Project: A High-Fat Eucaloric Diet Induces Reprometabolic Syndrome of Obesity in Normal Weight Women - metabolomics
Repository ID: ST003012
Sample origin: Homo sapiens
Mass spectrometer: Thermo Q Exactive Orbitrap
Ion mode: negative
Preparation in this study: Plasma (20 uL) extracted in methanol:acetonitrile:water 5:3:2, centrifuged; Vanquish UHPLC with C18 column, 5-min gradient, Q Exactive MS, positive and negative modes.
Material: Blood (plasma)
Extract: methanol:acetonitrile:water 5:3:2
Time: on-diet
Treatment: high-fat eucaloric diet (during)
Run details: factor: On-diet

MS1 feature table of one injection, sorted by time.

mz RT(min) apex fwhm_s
85.028 1.86 8.7e4 26
507.157 1.86 8.5e4 3
192.911 1.86 7.6e4 11
103.039 1.86 7.5e4 24
74.775 1.86 7.5e4 3
648.353 1.86 6.8e4 5
304.070 1.86 6.3e4 4
196.946 1.86 5.7e4 6
225.222 1.86 5.3e4 3
313.239 1.86 3.6e4 4
115.075 1.87 3.1e5 26
353.071 1.87 2.9e5 4
71.271 1.87 2.9e5 4
87.007 1.87 2.8e5 20
276.054 1.87 2.8e5 4
425.131 1.87 2.5e5 3
521.119 1.87 2.4e5 3
222.066 1.87 2.1e5 4
128.034 1.87 2.0e5 22
323.039 1.87 2.0e5 5
381.048 1.87 1.9e5 4
76.967 1.87 1.8e5 4
101.023 1.87 1.8e5 22
116.933 1.87 1.6e5 14
215.165 1.87 1.3e5 3
279.049 1.87 1.3e5 3
243.071 1.87 1.3e5 3
203.056 1.87 1.3e5 2
87.044 1.87 1.2e5 28
163.079 1.87 1.0e5 4
65.141 1.87 1.0e5 4
122.974 1.87 1.0e5 5
243.079 1.87 9.4e4 4
125.023 1.87 9.3e4 15
389.068 1.87 7.6e4 4
262.059 1.87 7.4e4 5
117.054 1.87 7.3e4 14
311.224 1.87 7.1e4 5
445.009 1.87 7.0e4 3
137.023 1.87 6.9e4 8
676.347 1.87 5.4e4 6
303.092 1.87 5.1e4 2
131.070 1.87 5.1e4 16
94.981 1.87 5.1e4 2
268.072 1.87 1.2e5 4
537.238 1.87 1.0e5 2
634.337 1.88 2.7e5 6
505.233 1.88 2.6e5 2
315.182 1.88 1.4e5 4
489.147 1.88 1.3e5 3
517.269 1.88 1.1e5 2
269.212 1.88 1.1e5 12
249.116 1.88 9.6e4 4
194.988 1.88 9.1e4 7
99.006 1.88 7.2e4 15
99.044 1.88 5.1e4 8
324.094 1.89 1.2e5 4
358.014 1.89 9.7e4 4
734.412 1.89 7.5e4 3
116.961 1.89 7.1e4 12
134.024 1.89 6.8e4 3
223.046 1.89 6.5e4 5
664.348 1.89 2.9e5 7
118.931 1.89 2.9e5 15
780.416 1.89 2.6e5 3
116.923 1.89 2.1e5 9
276.058 1.89 1.8e5 4
704.379 1.89 1.7e5 9
302.099 1.89 1.4e5 4
612.262 1.89 1.4e5 7
143.070 1.89 1.2e5 21
662.332 1.89 1.0e5 7
626.332 1.89 1.0e5 8
321.174 1.89 9.2e4 2
137.891 1.89 7.3e4 9
636.388 1.89 6.8e4 5
111.044 1.89 6.7e4 16
141.055 1.89 5.2e4 10
595.495 1.89 4.7e4 4
297.065 1.90 2.4e5 4
116.924 1.90 2.2e5 6
551.254 1.90 1.7e5 2
275.169 1.90 1.6e5 2
452.279 1.90 1.6e5 5
524.300 1.90 1.6e5 8
619.289 1.90 1.1e5 2
590.311 1.90 9.8e4 10
595.289 1.90 9.4e4 2
132.899 1.90 9.3e4 6
744.410 1.90 8.0e4 9
802.524 1.90 7.1e4 11
512.300 1.90 7.1e4 3
139.039 1.90 6.0e4 10
361.082 1.90 5.3e4 2
375.043 1.90 5.2e4 4
610.327 1.90 4.9e4 3
240.945 1.90 9.0e4 8
178.061 1.90 6.8e4 4
253.144 1.90 6.7e4 4
117.931 1.90 5.3e4 8
